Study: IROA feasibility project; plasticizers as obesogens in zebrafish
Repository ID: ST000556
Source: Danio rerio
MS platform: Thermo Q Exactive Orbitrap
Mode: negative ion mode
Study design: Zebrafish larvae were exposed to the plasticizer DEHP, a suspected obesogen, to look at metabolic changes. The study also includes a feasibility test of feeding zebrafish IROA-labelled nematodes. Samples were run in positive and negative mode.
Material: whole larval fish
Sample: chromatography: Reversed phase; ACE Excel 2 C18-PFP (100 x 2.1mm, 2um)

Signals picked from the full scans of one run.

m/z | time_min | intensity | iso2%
156.975 | 2.94 | 4.4e5 | -
89.010 | 2.96 | 1.6e5 | -
89.075 | 2.96 | 1.6e5 | -
88.901 | 2.97 | 1.6e5 | -
90.992 | 3.03 | 3.2e5 | -
89.075 | 3.03 | 1.6e5 | -
172.940 | 3.11 | 1.9e5 | -
89.075 | 3.13 | 1.7e5 | -
88.965 | 3.17 | 1.8e5 | -
89.009 | 3.21 | 1.6e5 | -
320.063 | 3.24 | 2.5e5 | -
89.991 | 3.31 | 8.5e5 | -
90.992 | 3.34 | 3.2e5 | -
89.075 | 3.36 | 2.2e5 | -
89.076 | 3.37 | 1.7e5 | -
312.942 | 3.40 | 1.8e5 | -
220.939 | 3.40 | 5.4e5 | -
186.087 | 3.41 | 1.0e6 | -
254.073 | 3.41 | 1.8e5 | -
89.010 | 3.41 | 1.7e5 | -
180.066 | 3.42 | 3.6e5 | -
88.965 | 3.42 | 1.7e5 | -
72.992 | 3.43 | 1.9e5 | -
129.019 | 3.45 | 1.6e5 | -
218.946 | 3.50 | 2.8e5 | -
89.075 | 3.53 | 1.6e5 | -
72.992 | 3.53 | 1.9e5 | -
180.052 | 3.59 | 2.1e5 | -
89.074 | 3.59 | 1.7e5 | -
178.037 | 3.59 | 4.2e5 | -
88.965 | 3.61 | 1.7e5 | -
89.074 | 3.63 | 1.7e5 | -
145.051 | 3.63 | 1.6e5 | -
89.991 | 3.66 | 8.2e5 | -
89.075 | 3.66 | 1.7e5 | -
88.965 | 3.68 | 1.7e5 | -
88.983 | 3.73 | 2.5e5 | -
89.075 | 3.73 | 1.7e5 | -
88.899 | 3.73 | 1.6e5 | -
89.991 | 3.74 | 7.9e5 | -
89.075 | 3.79 | 2.4e5 | -
88.899 | 3.80 | 1.8e5 | -
89.010 | 3.80 | 1.7e5 | -
72.992 | 3.83 | 1.8e5 | -
89.991 | 3.92 | 8.2e5 | -
89.074 | 3.94 | 1.6e5 | -
88.899 | 3.94 | 1.6e5 | -
72.992 | 4.00 | 1.8e5 | -
146.961 | 4.03 | 2.2e5 | -
89.075 | 4.06 | 1.7e5 | -
90.992 | 4.06 | 3.3e5 | -
88.965 | 4.09 | 1.8e5 | -
89.075 | 4.10 | 1.6e5 | -
89.991 | 4.11 | 8.4e5 | -
89.075 | 4.13 | 1.8e5 | -
88.899 | 4.15 | 1.8e5 | -
89.075 | 4.25 | 2.3e5 | -
88.899 | 4.25 | 2.1e5 | -
89.075 | 4.31 | 2.0e5 | -
88.899 | 4.31 | 1.6e5 | -
89.010 | 4.32 | 1.8e5 | -
72.992 | 4.32 | 1.8e5 | -
262.935 | 4.34 | 2.8e5 | -
88.965 | 4.35 | 1.8e5 | -
90.992 | 4.42 | 3.3e5 | -
306.926 | 4.43 | 6.4e5 | -
90.992 | 4.44 | 3.1e5 | -
89.075 | 4.44 | 2.3e5 | -
88.899 | 4.44 | 1.9e5 | -
88.966 | 4.47 | 1.6e5 | -
89.075 | 4.51 | 1.7e5 | -
89.991 | 4.53 | 8.4e5 | -
88.965 | 4.66 | 1.8e5 | -
89.074 | 4.66 | 1.6e5 | -
90.992 | 4.67 | 3.4e5 | -
72.992 | 4.74 | 1.8e5 | -
89.010 | 4.76 | 1.9e5 | -
88.899 | 4.78 | 1.6e5 | -
88.966 | 4.84 | 1.8e5 | -
88.899 | 4.85 | 1.6e5 | -
89.075 | 4.85 | 1.6e5 | -
89.075 | 4.89 | 2.2e5 | -
89.076 | 4.90 | 1.6e5 | -
88.988 | 4.96 | 3.9e7 | 1
88.965 | 5.00 | 1.8e5 | -
89.075 | 5.10 | 1.6e5 | -
72.992 | 5.12 | 1.6e5 | -
88.966 | 5.14 | 1.8e5 | -
72.992 | 5.15 | 1.8e5 | -
90.992 | 5.16 | 3.3e5 | -
88.899 | 5.21 | 1.7e5 | -
89.075 | 5.21 | 2.5e5 | -
90.992 | 5.25 | 3.4e5 | -
89.075 | 5.25 | 2.1e5 | -
88.899 | 5.25 | 1.7e5 | -
88.965 | 5.26 | 1.8e5 | -
252.074 | 5.36 | 4.8e5 | -
88.965 | 5.37 | 1.7e5 | -
342.070 | 5.37 | 1.6e5 | -
89.075 | 5.40 | 1.8e5 | -
88.965 | 5.43 | 1.8e5 | -
89.075 | 5.48 | 2.5e5 | -
88.899 | 5.48 | 2.1e5 | -
89.010 | 5.54 | 1.6e5 | -
89.075 | 5.54 | 1.7e5 | -
89.074 | 5.62 | 1.6e5 | -
89.075 | 5.68 | 1.8e5 | -
88.965 | 5.68 | 1.6e5 | -
88.004 | 5.75 | 3.3e5 | -
88.004 | 5.83 | 4.2e5 | -
85.004 | 5.93 | 5.9e5 | -
100.004 | 6.00 | 9.4e5 | -
72.992 | 6.00 | 5.0e5 | -
85.004 | 6.06 | 6.3e5 | -
103.003 | 6.06 | 2.8e5 | -
267.074 | 6.09 | 2.4e6 | 1
357.067 | 6.09 | 2.0e5 | -
335.060 | 6.09 | 1.9e5 | -
159.066 | 6.17 | 1.6e5 | -
282.084 | 6.22 | 5.1e5 | -
130.014 | 6.22 | 3.7e5 | -
170.092 | 6.27 | 1.9e6 | -
164.072 | 6.27 | 6.1e5 | -
238.079 | 6.28 | 3.5e5 | -
251.079 | 6.35 | 2.7e5 | -
266.089 | 6.39 | 1.8e5 | -
173.045 | 6.45 | 2.3e5 | -
84.008 | 6.50 | 3.2e5 | -
287.088 | 6.62 | 5.1e5 | 2
241.082 | 6.62 | 3.0e5 | -
88.003 | 6.68 | 8.2e5 | -
242.114 | 6.70 | 3.6e5 | -
234.096 | 6.70 | 1.7e5 | -
143.071 | 6.74 | 2.4e5 | -
114.019 | 6.76 | 1.8e5 | -
242.114 | 6.77 | 4.7e5 | -
234.096 | 6.77 | 2.4e5 | -
157.051 | 6.80 | 2.0e5 | -
141.030 | 6.90 | 2.2e5 | -
113.035 | 6.92 | 2.1e5 | -
236.079 | 6.95 | 3.1e5 | -
294.083 | 7.00 | 8.6e5 | 2
234.062 | 7.00 | 2.1e5 | -
145.051 | 7.04 | 7.4e5 | 1
83.025 | 7.15 | 5.4e5 | -
125.036 | 7.15 | 1.7e5 | -
132.868 | 7.36 | 3.5e5 | -
134.865 | 7.37 | 3.6e5 | -
362.072 | 7.39 | 9.9e5 | 3
294.084 | 7.40 | 1.4e7 | 1
384.078 | 7.40 | 6.6e5 | -
589.174 | 7.40 | 4.1e5 | 11
424.041 | 7.40 | 2.1e5 | -
164.927 | 7.49 | 1.6e5 | -
157.051 | 7.54 | 3.0e5 | -
292.068 | 7.57 | 4.0e5 | -
242.943 | 7.60 | 2.4e5 | -
174.956 | 7.61 | 2.4e6 | -
336.060 | 7.64 | 1.7e5 | -
122.036 | 7.64 | 1.6e5 | -
264.060 | 7.64 | 1.6e5 | 30
274.089 | 7.65 | 1.1e6 | 3
435.192 | 7.65 | 2.9e5 | -
206.102 | 7.65 | 1.5e7 | 1
413.209 | 7.65 | 5.8e5 | 7
205.095 | 7.65 | 4.7e5 | -
420.224 | 7.65 | 3.0e5 | -
152.047 | 7.65 | 1.6e5 | -
214.119 | 7.65 | 3.3e7 | -
213.117 | 7.65 | 2.9e6 | -
429.247 | 7.65 | 2.5e6 | -
421.227 | 7.65 | 2.4e6 | 3
282.107 | 7.65 | 2.3e6 | 1
443.210 | 7.65 | 1.2e6 | 3
203.082 | 7.65 | 7.0e5 | -
428.242 | 7.65 | 4.9e5 | -
260.125 | 7.65 | 2.7e5 | -
250.096 | 7.65 | 2.4e5 | -
450.226 | 7.65 | 2.2e5 | -
281.103 | 7.65 | 2.1e5 | -
451.229 | 7.66 | 1.3e6 | -
215.116 | 7.66 | 2.2e5 | -
272.078 | 7.66 | 3.3e5 | -
165.019 | 7.66 | 2.8e5 | -
109.041 | 7.66 | 1.8e5 | -
344.077 | 7.67 | 3.5e5 | -
146.961 | 7.72 | 1.8e5 | -
226.119 | 7.82 | 2.1e5 | -
159.066 | 7.86 | 4.4e5 | -
106.041 | 7.92 | 3.0e5 | -
260.125 | 7.94 | 1.6e5 | -
165.019 | 8.03 | 6.6e5 | 1
159.066 | 8.03 | 2.1e5 | -
168.989 | 8.09 | 1.6e6 | -
212.979 | 8.10 | 1.2e6 | 1
164.102 | 8.10 | 2.2e5 | -
218.101 | 8.12 | 3.7e6 | 1
286.089 | 8.12 | 4.3e5 | 2
226.119 | 8.13 | 8.8e6 | 1
294.107 | 8.13 | 1.1e6 | -
225.116 | 8.13 | 8.1e5 | -
453.246 | 8.13 | 2.4e5 | -
445.226 | 8.13 | 2.0e5 | -
356.077 | 8.13 | 2.0e5 | -
215.092 | 8.14 | 2.2e5 | -
180.973 | 8.16 | 1.9e5 | -
190.991 | 8.21 | 2.0e5 | -
186.113 | 8.25 | 2.3e5 | -
164.102 | 8.26 | 3.8e5 | -
102.956 | 8.37 | 1.6e5 | -
164.927 | 8.38 | 1.9e5 | -
242.943 | 8.38 | 3.1e5 | -
71.013 | 8.51 | 1.8e5 | -
232.451 | 8.51 | 1.6e5 | -
232.083 | 8.51 | 8.0e7 | 2
158.009 | 8.51 | 1.5e7 | 1
300.069 | 8.51 | 2.2e6 | 2
115.004 | 8.51 | 1.2e6 | -
487.157 | 8.51 | 1.2e6 | 6
114.019 | 8.51 | 7.6e5 | -
316.035 | 8.51 | 3.9e5 | -
83.024 | 8.51 | 3.2e5 | -
322.051 | 8.52 | 3.1e5 | -
290.040 | 8.52 | 1.8e5 | -
160.842 | 8.53 | 1.6e5 | -
162.839 | 8.53 | 1.6e5 | -
121.030 | 8.56 | 1.6e5 | -
173.082 | 8.57 | 1.6e6 | 1
195.064 | 8.57 | 2.0e5 | 1
207.011 | 8.65 | 4.5e5 | 5
198.086 | 8.66 | 2.2e5 | -
180.973 | 8.68 | 2.0e5 | -
164.927 | 8.69 | 1.8e5 | -
182.989 | 8.71 | 1.6e5 | -
361.224 | 8.73 | 1.6e5 | 4
171.066 | 8.75 | 4.2e5 | 1
206.082 | 8.78 | 2.9e5 | -
174.956 | 8.82 | 2.8e6 | -
242.943 | 8.82 | 3.1e5 | -
198.086 | 8.85 | 2.4e5 | -
261.135 | 8.89 | 1.8e5 | -
361.223 | 9.02 | 2.1e5 | -
234.096 | 9.15 | 4.5e5 | 2
242.114 | 9.16 | 8.7e5 | -
187.097 | 9.23 | 3.8e6 | 1
209.079 | 9.23 | 4.5e5 | 1
214.144 | 9.48 | 2.0e5 | -
88.988 | 9.53 | 1.9e5 | -
403.163 | 9.61 | 3.4e5 | 3
167.129 | 9.70 | 1.9e5 | -
153.075 | 9.74 | 1.7e5 | -
102.956 | 9.82 | 1.8e5 | -
201.114 | 9.86 | 9.4e5 | 1
141.049 | 9.95 | 5.6e6 | 1
209.036 | 9.95 | 3.9e5 | 1
305.088 | 9.95 | 3.8e5 | 3
226.027 | 9.95 | 1.8e5 | -
140.043 | 9.96 | 4.0e5 | -
347.124 | 9.97 | 3.6e5 | -
137.024 | 9.98 | 1.7e5 | -
349.110 | 10.00 | 5.0e5 | -
316.095 | 10.01 | 5.1e5 | -
886.334 | 10.01 | 3.1e5 | 17
645.199 | 10.01 | 1.6e5 | -
206.046 | 10.01 | 7.3e7 | 1
280.119 | 10.01 | 4.3e7 | 2
561.247 | 10.01 | 8.6e6 | 7
583.229 | 10.01 | 4.7e6 | 7
119.050 | 10.01 | 1.4e6 | -
107.049 | 10.01 | 3.8e5 | -
880.320 | 10.01 | 1.6e5 | -
163.040 | 10.01 | 1.7e6 | -
410.076 | 10.01 | 3.6e5 | -
378.095 | 10.02 | 2.2e5 | -
206.352 | 10.02 | 1.8e5 | -
205.734 | 10.02 | 1.8e5 | -
348.107 | 10.02 | 2.6e6 | -
365.097 | 10.02 | 1.6e5 | -
338.078 | 10.03 | 2.4e5 | -
416.092 | 10.03 | 2.8e5 | -
228.160 | 10.04 | 2.5e5 | -
242.943 | 10.19 | 2.7e5 | -
138.019 | 10.27 | 1.8e5 | -
196.025 | 10.31 | 1.5e6 | 1
375.166 | 10.39 | 1.8e5 | 4
531.301 | 10.43 | 2.3e5 | 10
215.128 | 10.45 | 6.7e5 | 1
449.277 | 10.48 | 2.0e5 | 6
181.087 | 10.54 | 2.5e5 | -
168.030 | 10.56 | 6.8e5 | 1
310.164 | 10.57 | 1.7e5 | -
242.176 | 10.58 | 2.4e6 | 1
449.277 | 10.60 | 2.0e5 | 5
225.150 | 10.64 | 4.6e5 | 1
180.973 | 10.69 | 1.9e5 | -
303.134 | 10.87 | 2.4e5 | -
229.061 | 10.87 | 1.8e5 | -
333.145 | 10.87 | 1.8e5 | -
360.097 | 10.88 | 2.9e5 | -
156.066 | 10.88 | 4.3e7 | 1
230.139 | 10.88 | 1.8e7 | 1
298.126 | 10.88 | 2.6e6 | 2
483.269 | 10.88 | 1.5e6 | 5
461.286 | 10.88 | 5.9e5 | 6
288.099 | 10.88 | 3.4e5 | 32
157.064 | 10.88 | 1.8e5 | -
736.398 | 10.88 | 1.7e5 | -
366.115 | 10.89 | 3.3e5 | -
315.117 | 10.90 | 1.7e5 | -
329.233 | 10.96 | 1.6e6 | 3
229.144 | 11.00 | 4.8e5 | 1
329.233 | 11.08 | 1.5e6 | 2
239.059 | 11.16 | 7.9e5 | -
243.160 | 11.18 | 2.2e5 | 1
288.146 | 11.18 | 3.6e5 | 2
214.072 | 11.18 | 2.4e5 | -
213.015 | 11.19 | 2.6e6 | 1
169.087 | 11.21 | 8.2e5 | 1
214.072 | 11.29 | 2.5e5 | -
288.146 | 11.30 | 2.7e5 | 2
180.973 | 11.31 | 1.9e5 | -
102.956 | 11.33 | 1.9e5 | -
400.097 | 11.41 | 2.5e5 | -
394.082 | 11.41 | 2.3e5 | -
221.082 | 11.42 | 4.1e5 | -
362.102 | 11.42 | 1.8e5 | -
332.110 | 11.42 | 2.5e6 | 3
322.082 | 11.42 | 3.9e5 | 31
838.354 | 11.42 | 5.0e5 | 17
190.322 | 11.42 | 4.2e5 | -
189.775 | 11.42 | 3.8e5 | -
264.569 | 11.42 | 1.6e5 | -
263.673 | 11.42 | 1.6e5 | -
190.051 | 11.43 | 1.1e8 | 1
264.124 | 11.43 | 5.0e7 | 2
529.256 | 11.43 | 7.2e6 | 7
551.237 | 11.43 | 3.5e6 | 6
147.045 | 11.43 | 2.9e6 | -
300.100 | 11.43 | 2.6e5 | -
91.054 | 11.43 | 5.5e5 | -
349.102 | 11.43 | 1.6e5 | -
877.366 | 11.44 | 1.6e5 | -
590.246 | 11.44 | 1.1e6 | 8
568.267 | 11.45 | 3.3e6 | 8
315.180 | 11.45 | 2.4e5 | -
629.257 | 11.45 | 1.6e6 | -
229.061 | 11.46 | 3.0e7 | 1
303.134 | 11.46 | 2.6e7 | 2
607.274 | 11.46 | 3.9e6 | 9
186.056 | 11.46 | 4.7e5 | -
142.066 | 11.46 | 4.0e5 | -
339.110 | 11.46 | 2.1e5 | 35
91.003 | 11.46 | 3.6e6 | -
371.122 | 11.47 | 2.3e6 | 3
433.093 | 11.47 | 1.6e5 | -
439.110 | 11.47 | 2.6e5 | -
361.094 | 11.47 | 2.4e5 | -
213.015 | 11.48 | 1.9e5 | -
243.160 | 11.52 | 3.9e5 | 2
242.943 | 11.52 | 1.6e5 | -
174.956 | 11.54 | 1.4e6 | -
96.969 | 11.59 | 1.8e5 | -
253.144 | 11.66 | 1.6e5 | -
329.233 | 11.66 | 1.2e6 | -
309.170 | 12.01 | 2.2e5 | 2
257.176 | 12.02 | 1.7e5 | -
293.175 | 12.12 | 2.9e6 | 2
361.163 | 12.12 | 2.7e5 | 3
309.170 | 12.17 | 6.5e5 | 3
207.139 | 12.19 | 2.5e5 | -
412.966 | 12.22 | 4.2e5 | -
368.975 | 12.22 | 3.1e5 | -
309.170 | 12.51 | 2.5e5 | -
265.147 | 12.51 | 3.5e5 | 4
420.249 | 12.54 | 2.4e6 | 4
410.222 | 12.54 | 6.8e5 | 31
374.244 | 12.54 | 5.4e5 | 3
191.108 | 12.58 | 3.4e5 | -
239.129 | 12.61 | 6.0e5 | 1
311.185 | 12.67 | 4.9e5 | 2
293.176 | 12.76 | 5.2e6 | 2
361.163 | 12.76 | 4.6e5 | 3
315.254 | 12.78 | 3.7e5 | 3
313.079 | 12.79 | 7.0e5 | 14
214.051 | 12.89 | 5.7e5 | 1
315.254 | 12.96 | 1.8e6 | 3
295.156 | 12.99 | 1.8e5 | -
293.175 | 13.13 | 6.3e5 | 3
224.093 | 13.18 | 1.6e5 | -
277.180 | 13.24 | 1.1e6 | 2
194.082 | 13.31 | 6.8e5 | 1
277.145 | 13.54 | 9.7e5 | 2
165.041 | 13.90 | 9.4e5 | -
221.154 | 13.97 | 7.8e5 | 1
233.155 | 14.21 | 7.3e5 | 1
299.260 | 14.27 | 1.6e5 | 2
235.170 | 14.29 | 1.6e5 | -
239.069 | 14.32 | 4.7e5 | 2
299.260 | 14.45 | 4.9e5 | 3
299.259 | 14.58 | 4.3e5 | 3
